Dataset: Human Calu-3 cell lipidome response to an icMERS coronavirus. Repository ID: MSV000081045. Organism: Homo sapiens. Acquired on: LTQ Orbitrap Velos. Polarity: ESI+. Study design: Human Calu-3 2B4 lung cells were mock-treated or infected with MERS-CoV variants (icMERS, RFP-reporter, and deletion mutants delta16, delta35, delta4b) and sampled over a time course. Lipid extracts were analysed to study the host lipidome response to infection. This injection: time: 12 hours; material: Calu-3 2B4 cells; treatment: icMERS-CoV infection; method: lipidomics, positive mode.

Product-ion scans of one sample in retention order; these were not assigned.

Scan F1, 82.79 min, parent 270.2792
111.110 (53), 123.985 (78), 124.941 (79), 127.088 (40), 138.035 (79), 156.005 (48), 157.069 (47), 164.958 (50), 170.097 (76), 182.225 (46), 185.050 (144), 186.969 (47), 187.970 (176), 189.026 (69), 191.185 (56), 197.030 (61), 209.150 (43), 210.085 (240), 211.145 (79), 212.177 (65), 213.062 (75), 215.991 (47), 225.015 (56), 228.159 (91), 234.208 (139), 240.168 (49), 252.217 (999), 253.209 (781)

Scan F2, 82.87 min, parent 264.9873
97.101 (22), 221.993 (64), 222.977 (999), 223.978 (821), 224.979 (272), 247.242 (63), 264.987 (861)

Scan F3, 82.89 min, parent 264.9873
80.975 (60), 97.049 (49), 108.940 (49), 111.088 (56), 120.978 (25), 123.081 (51), 125.032 (26), 135.080 (76), 137.089 (64), 149.009 (86), 151.131 (57), 153.117 (30), 163.131 (51), 165.144 (57), 167.128 (33), 169.059 (32), 177.190 (77), 179.180 (27), 191.114 (56), 195.230 (26), 205.031 (69), 207.058 (60), 208.141 (37), 221.133 (32), 222.812 (47), 229.120 (27), 247.210 (999), 248.048 (65)

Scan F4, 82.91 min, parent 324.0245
152.115 (51), 164.936 (46), 179.120 (51), 180.049 (37), 181.046 (64), 193.166 (27), 209.123 (49), 211.067 (34), 233.184 (33), 235.167 (43), 239.151 (49), 241.091 (27), 243.057 (31), 261.097 (53), 263.971 (799), 264.980 (999), 266.056 (157), 267.163 (68), 268.313 (30), 278.195 (136), 280.174 (65), 281.230 (44), 283.110 (42), 288.300 (70), 305.196 (182), 306.240 (443), 307.168 (451), 314.831 (41)

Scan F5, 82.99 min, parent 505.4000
164.071 (49), 262.035 (55), 267.285 (61), 280.984 (55), 306.865 (54), 309.336 (69), 347.138 (52), 355.218 (52), 378.324 (56), 388.147 (55), 420.433 (103), 421.274 (50), 423.100 (60), 429.400 (53), 431.317 (82), 441.317 (87), 443.437 (60), 445.298 (273), 446.287 (123), 447.214 (221), 449.491 (49), 459.540 (82), 469.224 (55), 476.345 (68), 486.571 (67), 487.413 (999), 488.288 (432), 496.937 (638)

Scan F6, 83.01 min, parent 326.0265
123.039 (41), 170.178 (22), 172.032 (26), 181.122 (33), 193.129 (21), 196.190 (30), 201.123 (23), 223.081 (25), 233.138 (22), 237.262 (20), 244.036 (72), 245.298 (23), 251.178 (36), 263.129 (31), 265.067 (51), 265.988 (999), 266.992 (576), 268.155 (127), 281.306 (29), 283.133 (34), 284.162 (62), 285.078 (23), 290.205 (28), 291.166 (44), 307.244 (79), 308.246 (351), 309.223 (124)

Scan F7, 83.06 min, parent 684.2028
100.119 (32), 147.065 (54), 149.045 (259), 167.055 (53), 180.981 (34), 187.789 (33), 205.962 (32), 207.031 (48), 221.084 (440), 223.064 (61), 225.043 (220), 239.095 (117), 250.953 (49), 266.998 (65), 281.051 (172), 285.010 (147), 293.249 (40), 299.062 (153), 341.018 (999), 343.973 (33), 355.070 (580), 359.029 (696), 400.983 (117), 419.000 (62), 429.090 (399), 475.000 (41), 520.535 (39), 569.405 (121)

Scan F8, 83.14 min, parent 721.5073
184.046 (731), 377.219 (103), 380.176 (92), 411.272 (97), 461.710 (155), 463.329 (154), 507.517 (105), 551.276 (97), 563.631 (85), 580.476 (98), 597.607 (302), 615.256 (129), 633.650 (87), 639.692 (145), 648.459 (168), 660.546 (98), 661.617 (409), 662.631 (111), 663.620 (149), 664.381 (97), 668.699 (153), 692.240 (107), 693.699 (120), 699.195 (109), 702.687 (232), 703.640 (999), 704.729 (281), 705.524 (150)

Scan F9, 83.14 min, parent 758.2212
147.066 (55), 149.045 (228), 184.074 (999), 207.032 (29), 221.085 (158), 225.044 (101), 239.095 (55), 266.998 (25), 281.052 (358), 285.012 (32), 299.062 (271), 326.966 (22), 341.019 (243), 344.978 (60), 355.070 (163), 359.029 (190), 415.038 (201), 429.090 (84), 475.006 (25)

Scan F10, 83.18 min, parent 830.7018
183.980 (999), 185.030 (21), 573.629 (45), 574.644 (41), 689.798 (261), 690.701 (32), 748.490 (29), 752.675 (21), 771.028 (88), 771.662 (123), 772.631 (37), 787.404 (40), 812.802 (163), 813.701 (70)

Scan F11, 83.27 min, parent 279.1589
97.066 (40), 123.139 (104), 137.062 (34), 138.963 (31), 148.998 (311), 161.055 (30), 166.978 (276), 169.118 (32), 172.074 (117), 181.053 (79), 191.084 (56), 195.200 (34), 197.077 (48), 204.254 (58), 205.075 (999), 219.141 (190), 221.207 (59), 222.236 (49), 223.070 (44), 233.268 (113), 234.285 (62), 235.247 (110), 237.171 (110), 239.124 (35), 243.132 (179), 261.152 (810), 262.259 (119), 263.197 (85)

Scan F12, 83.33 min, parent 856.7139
184.059 (999), 571.540 (28), 572.880 (37), 573.671 (50), 574.651 (99), 578.607 (47), 592.539 (44), 598.494 (28), 599.857 (78), 600.712 (135), 606.623 (25), 617.452 (28), 646.884 (28), 733.450 (40), 745.776 (25), 751.420 (26), 753.050 (35), 756.097 (25), 769.489 (64), 770.809 (36), 771.969 (102), 796.814 (165), 797.752 (477), 798.355 (88), 799.327 (55), 838.883 (122), 839.738 (58), 847.676 (39)

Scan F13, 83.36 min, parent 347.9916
107.998 (78), 135.100 (108), 137.111 (87), 169.091 (121), 191.083 (109), 209.159 (156), 213.073 (101), 222.201 (259), 224.191 (117), 233.089 (67), 236.126 (122), 248.264 (119), 252.247 (62), 259.263 (63), 260.243 (102), 262.929 (153), 264.088 (76), 277.282 (84), 286.162 (133), 287.243 (77), 288.307 (410), 290.158 (302), 302.307 (62), 303.323 (161), 305.205 (197), 306.837 (191), 329.362 (258), 330.369 (999)

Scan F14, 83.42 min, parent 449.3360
85.073 (94), 98.926 (113), 141.130 (236), 142.067 (225), 143.022 (66), 221.261 (42), 263.246 (68), 277.186 (62), 289.197 (106), 290.165 (302), 291.235 (310), 308.231 (104), 309.207 (196), 337.221 (40), 350.205 (47), 361.287 (54), 365.184 (119), 389.337 (304), 390.390 (99), 391.217 (198), 392.294 (49), 403.325 (61), 405.488 (42), 413.434 (64), 414.472 (46), 430.094 (38), 431.397 (999), 432.339 (285)

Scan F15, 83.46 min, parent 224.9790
109.144 (33), 119.140 (34), 123.038 (84), 124.054 (62), 133.137 (23), 137.062 (23), 139.020 (20), 141.099 (45), 143.016 (54), 147.118 (38), 148.135 (22), 149.166 (44), 151.170 (86), 154.935 (23), 161.201 (52), 163.177 (36), 163.945 (30), 165.082 (238), 166.160 (33), 167.168 (60), 168.201 (104), 179.150 (247), 180.142 (20), 182.169 (160), 183.967 (94), 196.962 (24), 202.101 (25), 207.118 (999)

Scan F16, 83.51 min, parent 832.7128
183.985 (999), 185.021 (20), 267.157 (25), 267.971 (20), 281.086 (69), 319.281 (22), 355.128 (373), 356.083 (70), 429.174 (36), 503.252 (95), 594.468 (22), 649.666 (26), 691.662 (32), 706.651 (30), 747.843 (70), 772.660 (29), 773.538 (73), 774.658 (35), 789.719 (20), 797.851 (42), 814.599 (136), 815.546 (108)

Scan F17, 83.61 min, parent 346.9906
95.088 (114), 135.055 (46), 186.950 (115), 195.097 (53), 209.214 (92), 219.245 (96), 221.092 (75), 223.226 (50), 229.017 (49), 241.169 (76), 245.304 (58), 260.198 (86), 261.225 (84), 265.033 (263), 271.120 (55), 271.904 (82), 279.121 (93), 283.263 (54), 287.138 (380), 289.133 (141), 301.260 (290), 303.353 (170), 305.151 (232), 305.920 (61), 311.292 (47), 315.268 (112), 318.851 (46), 329.236 (999)

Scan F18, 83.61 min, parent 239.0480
116.968 (502), 117.971 (174), 118.974 (22), 120.974 (34), 124.113 (29), 138.001 (999), 138.985 (85), 139.112 (42), 139.968 (25), 156.011 (95), 162.001 (423), 163.969 (44), 164.145 (33), 179.027 (763), 179.078 (23), 179.118 (27), 180.011 (85), 180.995 (572), 182.154 (183), 195.037 (46), 196.040 (312), 196.170 (63), 197.041 (670), 221.150 (24), 221.167 (20), 221.204 (28), 222.186 (76)

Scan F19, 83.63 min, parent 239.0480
123.101 (27), 124.123 (29), 133.087 (52), 138.176 (20), 151.118 (22), 156.954 (22), 167.157 (21), 175.176 (25), 178.164 (61), 179.011 (999), 179.928 (61), 181.128 (52), 182.229 (125), 193.237 (62), 195.088 (61), 196.116 (171), 197.123 (482), 203.127 (56), 211.223 (31), 221.184 (484), 222.161 (51)

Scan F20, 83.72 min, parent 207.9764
166.086 (30), 207.976 (999)

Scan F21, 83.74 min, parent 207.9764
84.028 (112), 112.143 (46), 116.058 (216), 119.026 (90), 122.844 (320), 126.019 (48), 132.118 (113), 137.063 (143), 138.030 (78), 147.032 (103), 147.930 (301), 149.962 (85), 154.040 (214), 166.121 (734), 166.919 (304), 180.100 (873), 185.041 (86), 190.153 (999), 191.081 (668)

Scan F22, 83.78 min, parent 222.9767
96.126 (87), 110.966 (26), 113.058 (51), 123.120 (53), 125.076 (34), 133.008 (46), 135.160 (38), 137.041 (28), 138.849 (55), 149.030 (95), 153.178 (41), 154.084 (44), 163.123 (217), 164.099 (80), 165.129 (117), 166.105 (65), 167.086 (104), 177.104 (170), 180.149 (35), 181.198 (236), 182.025 (233), 187.157 (152), 195.160 (79), 205.166 (999), 206.174 (114), 207.121 (394), 209.120 (38), 210.011 (40)

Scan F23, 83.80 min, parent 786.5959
184.005 (999), 184.929 (38), 364.226 (42), 392.334 (126), 433.406 (56), 493.541 (56), 504.434 (76), 527.484 (46), 531.954 (51), 554.459 (44), 558.227 (52), 579.427 (40), 611.566 (39), 645.669 (174), 669.397 (43), 686.919 (42), 701.547 (79), 713.343 (41), 715.434 (39), 725.950 (71), 726.916 (113), 727.701 (113), 728.789 (189), 729.835 (41), 743.621 (69), 767.921 (186), 768.841 (338), 769.763 (224)

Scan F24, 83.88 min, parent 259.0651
99.069 (49), 115.056 (39), 123.891 (32), 140.068 (41), 146.996 (83), 152.977 (37), 157.013 (147), 159.044 (35), 161.169 (67), 163.031 (134), 171.973 (43), 175.015 (48), 177.188 (144), 180.966 (37), 183.054 (107), 184.948 (199), 189.180 (85), 191.071 (54), 198.027 (91), 199.046 (330), 211.080 (51), 215.030 (144), 216.044 (67), 217.044 (999), 224.180 (113), 226.953 (35), 241.043 (753), 242.135 (287)

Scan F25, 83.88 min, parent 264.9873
109.101 (20), 221.993 (65), 222.977 (999), 223.978 (802), 224.979 (255), 247.243 (62), 247.973 (20), 264.987 (861)

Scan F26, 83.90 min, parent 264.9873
81.068 (40), 83.067 (21), 95.070 (44), 97.042 (22), 109.141 (57), 111.135 (88), 121.017 (31), 127.072 (21), 135.097 (65), 137.114 (26), 149.160 (80), 151.162 (73), 165.172 (38), 169.186 (24), 175.202 (22), 177.189 (35), 181.123 (40), 191.229 (26), 193.159 (21), 195.240 (27), 204.136 (21), 205.174 (74), 207.264 (44), 209.151 (40), 223.175 (30), 229.172 (52), 247.292 (999), 248.241 (29)

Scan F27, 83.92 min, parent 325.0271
97.059 (42), 123.003 (52), 125.037 (31), 137.088 (56), 165.084 (36), 181.095 (116), 193.147 (84), 223.073 (48), 225.179 (52), 237.188 (28), 243.117 (30), 247.239 (30), 251.147 (97), 253.167 (74), 263.236 (60), 264.989 (817), 266.071 (999), 267.144 (439), 269.290 (41), 279.332 (56), 280.266 (59), 282.321 (38), 283.334 (131), 289.231 (122), 290.290 (47), 306.315 (140), 307.312 (828), 308.236 (127)

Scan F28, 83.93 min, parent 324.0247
222.977 (196), 264.003 (442), 264.987 (999), 265.989 (66)

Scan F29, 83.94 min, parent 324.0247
111.041 (32), 150.029 (44), 160.098 (26), 180.100 (91), 181.035 (79), 184.172 (43), 210.162 (43), 212.027 (40), 224.857 (70), 230.110 (49), 235.219 (30), 239.072 (88), 240.192 (34), 243.167 (26), 249.110 (29), 251.209 (43), 261.081 (28), 263.920 (999), 264.942 (775), 266.076 (443), 267.255 (115), 281.087 (56), 282.148 (50), 283.100 (43), 296.317 (115), 305.329 (199), 306.224 (669), 307.257 (255)

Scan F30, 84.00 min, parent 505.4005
175.023 (57), 177.162 (55), 265.200 (68), 295.203 (96), 311.261 (54), 320.287 (66), 329.385 (79), 376.419 (63), 377.438 (79), 379.331 (53), 388.225 (73), 389.387 (49), 391.912 (57), 409.466 (58), 417.426 (143), 420.147 (71), 423.117 (74), 445.250 (213), 446.235 (75), 447.408 (183), 459.245 (61), 460.925 (165), 463.493 (83), 487.498 (999), 488.453 (389), 489.432 (73), 496.890 (568), 497.532 (293)

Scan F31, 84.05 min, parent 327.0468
98.984 (230), 104.017 (20), 137.024 (23), 152.062 (26), 153.070 (125), 163.035 (22), 215.026 (50), 216.991 (41), 223.995 (575), 224.979 (999), 225.190 (20), 229.101 (63), 233.036 (214), 234.042 (23), 249.974 (216), 251.048 (101), 262.052 (23), 266.006 (49), 266.985 (517), 267.008 (300), 267.993 (131)

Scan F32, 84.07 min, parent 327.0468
89.030 (40), 123.137 (75), 133.067 (96), 137.027 (82), 174.875 (58), 177.099 (45), 195.058 (92), 197.106 (167), 201.077 (50), 220.888 (46), 229.090 (39), 239.055 (71), 241.107 (34), 245.042 (73), 249.202 (41), 250.990 (654), 253.173 (34), 266.174 (88), 266.972 (999), 268.019 (97), 269.139 (69), 280.059 (36), 281.242 (47), 282.048 (39), 285.069 (116), 291.273 (55), 309.184 (499), 310.267 (109)

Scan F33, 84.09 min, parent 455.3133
125.073 (92), 209.169 (91), 211.102 (66), 221.145 (57), 261.163 (65), 267.131 (92), 283.330 (127), 287.156 (56), 297.132 (71), 315.243 (105), 323.206 (292), 325.300 (166), 329.292 (98), 353.342 (59), 357.142 (72), 370.066 (236), 371.216 (454), 373.080 (201), 373.994 (62), 377.283 (58), 381.321 (96), 395.153 (177), 396.305 (170), 397.247 (187), 399.327 (100), 413.314 (61), 437.338 (999), 438.398 (686)

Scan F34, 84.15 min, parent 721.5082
184.075 (285), 296.234 (101), 329.153 (95), 403.206 (129), 435.433 (103), 473.240 (99), 477.524 (102), 480.548 (89), 508.970 (122), 537.434 (89), 580.784 (154), 597.647 (116), 636.223 (238), 639.499 (139), 651.541 (100), 659.838 (256), 661.452 (710), 662.513 (95), 663.368 (112), 664.636 (120), 690.622 (109), 701.869 (107), 702.700 (94), 703.619 (999), 704.762 (259), 705.614 (148), 711.907 (113), 713.131 (185)

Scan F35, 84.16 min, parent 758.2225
146.981 (30), 147.066 (37), 149.045 (249), 184.073 (999), 207.034 (20), 221.085 (194), 225.042 (96), 239.095 (45), 267.000 (23), 281.051 (350), 285.008 (38), 299.062 (233), 326.966 (34), 341.018 (273), 344.976 (50), 355.070 (168), 359.029 (182), 415.037 (234), 429.089 (45), 475.003 (32), 667.098 (23)

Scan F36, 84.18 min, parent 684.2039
125.991 (42), 147.065 (105), 149.045 (430), 167.055 (71), 207.034 (111), 221.084 (498), 223.064 (71), 225.043 (406), 239.094 (119), 267.000 (154), 279.110 (60), 281.051 (275), 285.010 (377), 299.063 (179), 324.987 (113), 327.912 (58), 341.018 (999), 355.070 (300), 359.029 (765), 394.457 (45), 400.984 (177), 418.994 (71), 445.928 (45), 471.023 (50), 548.522 (48), 569.404 (126), 605.442 (54), 650.445 (47)

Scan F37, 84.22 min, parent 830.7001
183.983 (999), 270.138 (34), 406.326 (24), 518.563 (39), 559.589 (24), 566.446 (70), 574.444 (61), 588.566 (24), 602.635 (43), 631.548 (21), 636.980 (37), 642.474 (28), 648.016 (37), 656.521 (25), 689.799 (245), 742.648 (42), 745.557 (48), 746.492 (30), 769.499 (21), 770.542 (66), 771.641 (132), 772.646 (37), 787.670 (26), 812.595 (297), 813.618 (54)

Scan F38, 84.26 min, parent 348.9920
125.003 (45), 161.063 (53), 162.948 (42), 166.973 (119), 189.123 (65), 193.076 (31), 194.981 (111), 203.094 (37), 233.097 (50), 235.179 (36), 243.204 (73), 264.261 (49), 267.031 (37), 267.849 (34), 273.298 (36), 287.339 (33), 289.103 (59), 291.113 (201), 292.208 (54), 303.239 (63), 306.087 (63), 307.141 (201), 307.791 (62), 313.201 (131), 316.074 (44), 321.990 (75), 331.252 (999), 332.236 (245)

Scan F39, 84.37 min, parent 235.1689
111.071 (38), 123.053 (31), 124.013 (29), 125.118 (38), 138.099 (23), 147.185 (21), 159.110 (21), 173.160 (41), 174.043 (23), 175.018 (89), 177.138 (63), 178.181 (26), 179.139 (196), 189.112 (48), 192.991 (999), 194.039 (35), 207.149 (91), 217.150 (433), 218.212 (72)

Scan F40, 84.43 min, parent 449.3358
98.997 (110), 141.055 (331), 142.120 (237), 261.097 (71), 269.209 (56), 289.116 (190), 290.178 (314), 291.237 (414), 296.254 (63), 301.321 (46), 303.111 (68), 308.180 (48), 309.270 (142), 343.116 (52), 347.181 (66), 366.991 (86), 369.411 (80), 373.278 (59), 375.265 (61), 389.128 (301), 390.058 (153), 391.211 (158), 392.262 (64), 405.357 (58), 430.491 (46), 431.384 (999), 432.308 (155), 433.234 (81)

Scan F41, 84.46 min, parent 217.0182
111.063 (201), 114.113 (38), 115.080 (140), 118.981 (106), 129.024 (112), 138.965 (29), 143.131 (50), 145.119 (41), 147.012 (40), 151.099 (50), 155.134 (745), 157.026 (899), 158.088 (423), 159.933 (35), 161.068 (38), 173.100 (828), 175.156 (200), 176.018 (50), 181.079 (114), 181.895 (48), 199.147 (999), 202.993 (61)

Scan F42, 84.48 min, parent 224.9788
101.069 (23), 110.032 (27), 113.115 (32), 123.053 (59), 124.075 (52), 125.034 (32), 137.060 (28), 149.047 (41), 151.147 (72), 156.097 (23), 163.882 (33), 165.175 (47), 166.854 (45), 169.069 (50), 179.163 (339), 182.127 (62), 183.081 (155), 183.974 (145), 189.128 (145), 195.179 (40), 197.096 (53), 206.089 (29), 207.103 (999), 208.185 (218), 209.083 (34)

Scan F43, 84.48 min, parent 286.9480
104.992 (999), 150.139 (25), 160.976 (34), 177.068 (437), 205.047 (29), 224.965 (35), 236.039 (28), 242.276 (28), 252.801 (25)

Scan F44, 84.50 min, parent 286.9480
105.002 (999), 111.057 (34), 141.133 (88), 147.038 (50), 154.987 (87), 161.047 (45), 162.954 (26), 177.065 (331), 186.942 (63), 199.033 (25), 201.860 (32), 203.125 (29), 205.083 (233), 211.241 (34), 223.078 (85), 227.053 (191), 228.029 (39), 228.973 (104), 241.213 (48), 242.981 (34), 244.043 (115), 245.107 (137), 251.192 (74), 259.214 (89), 268.133 (44), 269.170 (744), 270.018 (98), 272.291 (27)

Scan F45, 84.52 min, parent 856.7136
183.994 (999), 551.744 (49), 572.647 (32), 573.728 (41), 574.580 (86), 578.670 (33), 599.603 (175), 600.633 (174), 628.720 (86), 673.546 (56), 693.321 (38), 713.443 (66), 715.810 (33), 745.180 (33), 751.182 (38), 769.729 (78), 770.736 (44), 771.697 (69), 796.706 (164), 797.782 (560), 798.805 (59), 812.865 (45), 813.706 (41), 814.800 (33), 821.816 (35), 838.574 (174), 839.704 (62), 848.282 (47)

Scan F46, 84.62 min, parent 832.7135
184.000 (999), 185.054 (37), 267.101 (35), 281.049 (75), 355.053 (430), 356.133 (121), 429.244 (38), 503.304 (116), 560.874 (20), 561.657 (45), 577.391 (31), 745.685 (21), 747.488 (20), 748.408 (28), 772.628 (27), 773.516 (114), 802.052 (21), 814.422 (65), 815.260 (132), 816.001 (43)

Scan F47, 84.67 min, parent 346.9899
135.088 (49), 136.998 (162), 151.139 (66), 167.096 (78), 171.134 (40), 179.147 (87), 181.015 (71), 186.964 (125), 205.021 (96), 219.108 (81), 235.125 (80), 262.029 (127), 263.142 (89), 265.168 (90), 285.237 (112), 287.204 (306), 288.110 (89), 289.157 (366), 291.194 (141), 303.169 (144), 304.245 (233), 305.040 (134), 310.891 (101), 316.182 (78), 316.988 (75), 319.297 (201), 329.200 (999), 330.216 (58)

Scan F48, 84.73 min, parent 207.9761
111.850 (9), 119.050 (10), 146.126 (10), 152.956 (12), 166.086 (35), 171.136 (12), 190.080 (9), 207.976 (999)

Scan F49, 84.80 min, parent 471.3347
212.131 (110), 269.168 (92), 271.329 (229), 283.252 (92), 287.021 (99), 289.027 (182), 297.295 (109), 325.128 (142), 331.201 (188), 335.273 (90), 339.195 (166), 341.178 (106), 360.904 (113), 383.159 (153), 385.913 (267), 386.935 (368), 389.159 (203), 397.250 (138), 399.321 (95), 410.361 (91), 411.219 (506), 412.466 (277), 413.424 (576), 441.492 (95), 453.347 (999), 454.387 (498), 456.172 (216), 461.907 (159)

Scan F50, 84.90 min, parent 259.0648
76.015 (74), 100.079 (99), 123.036 (37), 137.131 (38), 145.113 (79), 149.047 (223), 151.011 (44), 156.880 (122), 159.139 (36), 161.158 (90), 161.973 (77), 169.114 (50), 174.037 (84), 177.085 (251), 185.013 (83), 197.187 (74), 198.998 (188), 201.084 (122), 203.223 (65), 213.188 (52), 215.019 (47), 216.177 (38), 217.020 (999), 218.148 (40), 223.270 (43), 231.192 (80), 241.146 (464), 242.090 (101)

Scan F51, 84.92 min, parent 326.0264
190.100 (22), 207.128 (20), 229.215 (23), 236.185 (23), 238.218 (37), 240.103 (29), 251.132 (57), 252.197 (85), 264.228 (39), 265.081 (34), 266.005 (999), 266.989 (442), 268.137 (91), 280.175 (46), 284.183 (59), 285.066 (25), 290.273 (61), 291.316 (45), 307.103 (89), 308.269 (388), 309.187 (177)
